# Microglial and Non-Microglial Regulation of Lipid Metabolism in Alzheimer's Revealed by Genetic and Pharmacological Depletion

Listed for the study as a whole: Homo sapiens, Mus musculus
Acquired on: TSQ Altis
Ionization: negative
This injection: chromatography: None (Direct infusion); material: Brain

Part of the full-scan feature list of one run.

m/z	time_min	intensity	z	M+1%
614.4	0.05	4.1e4	1	53
672.5	0.05	2.1e4	-	-
666.5	0.05	1.8e4	-	-
855.9	0.07	2.4e4	-	-
623.9	0.07	1.7e4	-	-
985.3	0.07	1.5e4	-	-
923.2	0.08	2.7e4	-	-
667.1	0.08	1.9e4	-	-
958.5	0.08	1.7e4	-	-
792.1	0.09	4.5e4	-	-
959.9	0.09	3.4e4	-	-
659.6	0.09	2.8e4	-	-
743.3	0.09	2.5e4	-	-
991.5	0.09	2.1e4	-	-
977.2	0.09	1.6e4	-	-
783.7	0.11	3.8e4	-	-
821.2	0.11	3.2e4	-	-
863.8	0.11	3.0e4	-	-
658.0	0.11	2.3e4	-	-
739.2	0.11	2.2e4	-	-
608.1	0.12	5.2e4	-	-
606.3	0.12	4.3e4	-	-
694.9	0.12	2.5e4	-	-
762.1	0.13	5.2e4	-	-
793.6	0.13	4.9e4	-	-
814.5	0.13	4.0e4	-	-
905.6	0.13	4.0e4	-	-
756.1	0.13	3.3e4	-	-
645.7	0.13	3.1e4	-	-
803.0	0.13	2.7e4	-	-
657.2	0.13	2.7e4	-	-
629.4	0.13	2.5e4	-	-
740.9	0.13	2.4e4	-	-
641.5	0.13	2.4e4	-	-
617.3	0.13	1.6e4	-	-
767.8	0.15	6.9e4	-	-
608.9	0.15	5.3e4	-	-
621.0	0.15	4.4e4	-	-
637.3	0.15	3.6e4	-	-
753.3	0.15	3.6e4	-	-
805.2	0.15	2.9e4	-	-
973.9	0.15	2.7e4	-	-
969.9	0.15	2.5e4	-	-
807.7	0.16	3.8e4	-	-
623.4	0.16	3.7e4	-	-
694.1	0.16	3.6e4	-	-
951.9	0.16	3.4e4	1	55
812.0	0.16	3.0e4	-	-
718.9	0.16	3.0e4	-	-
697.8	0.16	2.9e4	-	-
993.7	0.16	1.7e4	-	-
979.8	0.16	1.4e4	-	-
729.9	0.17	6.8e4	-	-
630.8	0.17	5.3e4	1	53
689.7	0.17	5.0e4	-	-
738.8	0.17	4.8e4	-	-
921.4	0.17	4.6e4	-	-
937.5	0.17	4.0e4	-	-
901.7	0.17	3.9e4	-	-
626.8	0.17	3.8e4	-	-
904.2	0.17	3.8e4	-	-
648.6	0.17	3.8e4	-	-
949.5	0.17	3.7e4	-	-
936.7	0.17	2.3e4	-	-
778.2	0.19	6.4e4	-	-
602.8	0.19	6.0e4	-	-
793.3	0.19	5.6e4	-	-
681.5	0.19	4.4e4	-	-
629.7	0.19	4.3e4	-	-
921.1	0.19	4.0e4	-	-
737.9	0.19	3.8e4	-	-
613.3	0.19	3.7e4	-	-
695.3	0.19	3.5e4	-	-
955.0	0.19	3.0e4	-	-
915.0	0.19	2.1e4	-	-
907.8	0.20	5.0e4	-	-
669.5	0.20	4.5e4	-	-
666.6	0.20	4.1e4	-	-
628.7	0.20	4.1e4	-	-
866.0	0.20	3.9e4	-	-
947.9	0.20	3.8e4	-	-
972.1	0.20	3.7e4	-	-
951.1	0.20	3.7e4	-	-
670.9	0.20	3.5e4	-	-
925.9	0.20	3.3e4	-	-
959.0	0.20	3.2e4	-	-
913.0	0.20	2.6e4	-	-
682.6	0.21	7.5e4	-	-
666.2	0.21	6.2e4	-	-
704.9	0.21	5.7e4	-	-
642.3	0.21	5.6e4	-	-
664.8	0.21	4.9e4	-	-
965.3	0.21	4.5e4	1	77
923.0	0.21	4.3e4	-	-
643.3	0.21	4.2e4	-	-
899.1	0.21	4.2e4	-	-
980.9	0.21	4.0e4	-	-
990.1	0.21	3.7e4	-	-
616.9	0.21	3.3e4	-	-
958.1	0.21	3.2e4	-	-
967.7	0.21	2.8e4	-	-
984.8	0.21	2.2e4	-	-
983.1	0.21	2.1e4	-	-
701.2	0.23	1.2e5	-	-
742.2	0.23	1.0e5	-	-
724.2	0.23	1.0e5	-	-
681.0	0.23	7.6e4	-	-
881.4	0.23	7.6e4	-	-
676.4	0.23	7.0e4	-	-
783.3	0.23	6.9e4	-	-
719.9	0.23	6.5e4	-	-
673.9	0.23	6.2e4	-	-
622.9	0.23	5.6e4	-	-
623.8	0.23	5.6e4	-	-
619.3	0.23	5.5e4	-	-
654.9	0.23	5.5e4	-	-
869.8	0.23	5.4e4	-	-
963.3	0.23	5.2e4	-	-
621.4	0.23	5.2e4	-	-
994.9	0.23	5.1e4	1	67
690.8	0.23	5.1e4	-	-
828.8	0.23	5.1e4	-	-
627.5	0.23	4.5e4	-	-
938.1	0.23	4.3e4	-	-
644.6	0.23	4.2e4	-	-
875.4	0.23	4.1e4	-	-
636.0	0.23	3.8e4	-	-
660.0	0.23	3.8e4	-	-
635.4	0.23	3.8e4	-	-
976.3	0.23	3.7e4	-	-
987.3	0.23	3.6e4	-	-
663.6	0.23	3.4e4	-	-
932.1	0.23	3.3e4	-	-
973.5	0.23	3.0e4	-	-
912.0	0.23	2.6e4	-	-
675.0	0.24	8.3e4	-	-
660.7	0.24	7.4e4	-	-
608.4	0.24	6.2e4	-	-
732.2	0.24	6.2e4	-	-
632.0	0.24	6.1e4	-	-
735.1	0.24	5.7e4	-	-
903.7	0.24	5.5e4	-	-
859.6	0.24	5.0e4	-	-
703.2	0.24	4.9e4	-	-
878.0	0.24	4.8e4	-	-
977.1	0.24	4.3e4	-	-
958.5	0.24	4.2e4	-	-
913.7	0.24	4.2e4	-	-
947.0	0.24	4.0e4	-	-
617.6	0.24	3.8e4	-	-
829.3	0.24	3.7e4	-	-
998.7	0.24	3.6e4	-	-
929.0	0.24	3.1e4	-	-
943.2	0.24	2.7e4	-	-
813.5	0.25	8.6e4	-	-
665.2	0.25	6.6e4	-	-
706.1	0.25	6.4e4	-	-
699.8	0.25	6.3e4	-	-
647.3	0.25	6.3e4	-	-
827.3	0.25	5.7e4	1	73
625.0	0.25	5.4e4	-	-
933.1	0.25	3.6e4	1	68
990.4	0.25	3.2e4	-	-
955.5	0.25	2.9e4	-	-
996.7	0.25	2.7e4	-	-
620.6	0.27	7.5e4	-	-
618.4	0.27	6.7e4	-	-
611.1	0.27	5.3e4	-	-
645.4	0.27	4.8e4	-	-
951.5	0.27	4.8e4	-	-
639.5	0.27	4.7e4	-	-
667.3	0.27	4.6e4	-	-
669.8	0.27	4.4e4	-	-
938.7	0.27	4.4e4	-	-
969.4	0.27	4.3e4	-	-
940.6	0.27	4.3e4	-	-
923.4	0.27	3.7e4	-	-
980.5	0.27	3.2e4	-	-
736.3	0.28	8.3e4	-	-
635.1	0.28	6.8e4	-	-
663.0	0.28	5.5e4	-	-
657.6	0.28	5.0e4	-	-
623.2	0.28	4.9e4	-	-
893.5	0.28	4.8e4	-	-
895.5	0.28	4.6e4	-	-
982.5	0.28	3.5e4	-	-
851.1	0.28	3.2e4	-	-
758.5	0.29	1.2e5	-	-
675.4	0.29	1.1e5	-	-
718.5	0.29	1.0e5	-	-
699.3	0.29	7.1e4	-	-
721.5	0.29	6.4e4	-	-
734.1	0.29	5.7e4	-	-
953.2	0.29	4.3e4	-	-
903.1	0.29	4.0e4	-	-
654.6	0.29	3.9e4	-	-
942.8	0.29	3.5e4	-	-
993.8	0.29	3.3e4	-	-
911.2	0.29	3.3e4	-	-
945.9	0.29	2.9e4	-	-
